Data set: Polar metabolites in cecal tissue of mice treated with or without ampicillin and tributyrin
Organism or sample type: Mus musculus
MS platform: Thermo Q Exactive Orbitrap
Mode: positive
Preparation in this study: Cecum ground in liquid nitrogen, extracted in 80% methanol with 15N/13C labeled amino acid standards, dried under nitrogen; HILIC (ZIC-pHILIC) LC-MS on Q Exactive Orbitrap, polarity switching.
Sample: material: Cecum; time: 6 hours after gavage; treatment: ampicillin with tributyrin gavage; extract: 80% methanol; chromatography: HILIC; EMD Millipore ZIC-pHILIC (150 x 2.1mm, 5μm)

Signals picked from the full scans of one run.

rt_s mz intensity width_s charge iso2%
926 606.269 2.5e5 13 1 -
926 454.209 1.2e5 14 1 -
926 688.242 1.1e5 31 1 -
928 145.119 4.9e5 14 - -
928 256.093 2.7e5 13 - -
928 261.108 2.1e5 13 - -
928 226.071 2.0e5 13 - -
928 262.103 1.1e5 16 - -
930 274.103 7.5e5 16 1 -
930 104.107 6.2e5 20 - -
930 165.088 2.1e5 29 - -
930 234.145 2.0e5 14 - -
930 361.153 1.1e5 18 - -
930 345.106 8.6e4 13 - -
930 470.144 4.3e5 16 1 -
930 778.315 1.8e5 16 1 16
930 736.712 1.3e5 16 3 -
931 115.086 6.1e5 27 - -
931 114.091 5.2e5 306 - -
931 343.123 3.9e5 20 - -
931 98.060 2.9e5 20 - -
931 150.058 1.5e5 53 - -
931 337.160 1.2e5 14 - -
931 81.033 7.4e4 22 - -
932 576.258 6.7e5 14 1 -
932 471.182 3.6e5 22 1 60
932 480.183 3.3e5 27 - -
932 710.252 2.6e5 14 1 -
932 448.192 1.5e5 13 1 -
932 547.203 1.3e5 20 - -
932 709.255 9.9e4 16 - -
932 530.189 8.6e4 18 1 -
932 557.219 7.4e4 14 - -
933 144.066 8.5e5 14 1 -
933 85.028 5.1e5 29 - -
933 180.087 4.3e5 22 - -
933 163.060 4.2e5 16 - -
933 204.087 3.2e5 24 - -
933 97.028 2.8e5 20 - -
933 282.118 1.6e5 18 - -
933 166.086 1.2e5 163 - -
933 266.087 9.5e4 16 - -
934 666.245 6.5e5 14 1 8
934 548.199 4.5e5 18 1 -
934 504.193 2.9e5 25 - -
934 626.176 2.1e5 18 - -
934 447.092 9.5e4 20 1 -
934 550.235 7.7e4 20 1 -
935 428.176 8.5e5 18 1 -
935 342.139 3.9e5 34 1 -
935 292.103 3.8e5 14 1 -
935 127.039 3.0e5 16 - -
935 145.050 2.9e5 16 - -
935 335.064 2.4e5 14 - -
935 261.156 2.0e5 16 - -
935 187.019 1.9e5 20 - -
935 314.134 1.6e5 13 - -
935 218.125 1.6e5 16 - -
935 202.071 1.3e5 14 - -
935 326.116 1.1e5 14 - -
935 248.113 9.3e4 13 - -
935 333.177 7.2e4 9 - -
935 307.133 6.9e4 13 - -
935 487.165 2.7e5 18 1 -
935 738.245 9.8e4 25 1 -
935 513.265 7.7e4 18 1 -
937 74.024 5.8e5 16 - -
937 271.104 3.2e5 18 - -
937 285.119 2.4e5 22 - -
937 292.114 2.3e5 16 - -
937 157.061 2.0e5 18 - -
937 235.092 1.9e5 16 - -
937 309.165 1.2e5 16 - -
937 388.606 1.1e5 13 - -
937 109.028 1.1e5 18 - -
937 175.071 1.1e5 16 - -
937 92.046 1.0e5 14 - -
937 304.187 1.0e5 14 - -
937 179.049 1.0e5 35 - -
937 135.042 9.5e4 16 - -
937 70.029 8.0e4 14 - -
937 338.182 7.4e4 9 - -
937 158.081 6.8e4 167 - -
937 289.092 6.8e4 9 - -
937 776.204 4.8e5 14 1 19
937 476.161 3.1e5 14 1 -
937 768.258 1.9e5 18 1 -
937 608.240 1.9e5 20 1 -
937 594.170 1.0e5 18 1 -
937 624.234 8.8e4 16 1 -
937 773.213 8.3e4 23 1 -
937 643.224 7.8e4 13 1 -
937 461.188 7.3e4 13 - -
937 481.186 7.3e4 27 - -
937 456.201 7.2e4 16 - -
939 139.055 5.0e5 14 - -
939 72.978 2.2e5 5 - -
939 245.061 1.6e5 14 - -
939 70.065 1.2e5 37 - -
939 233.077 1.2e5 14 - -
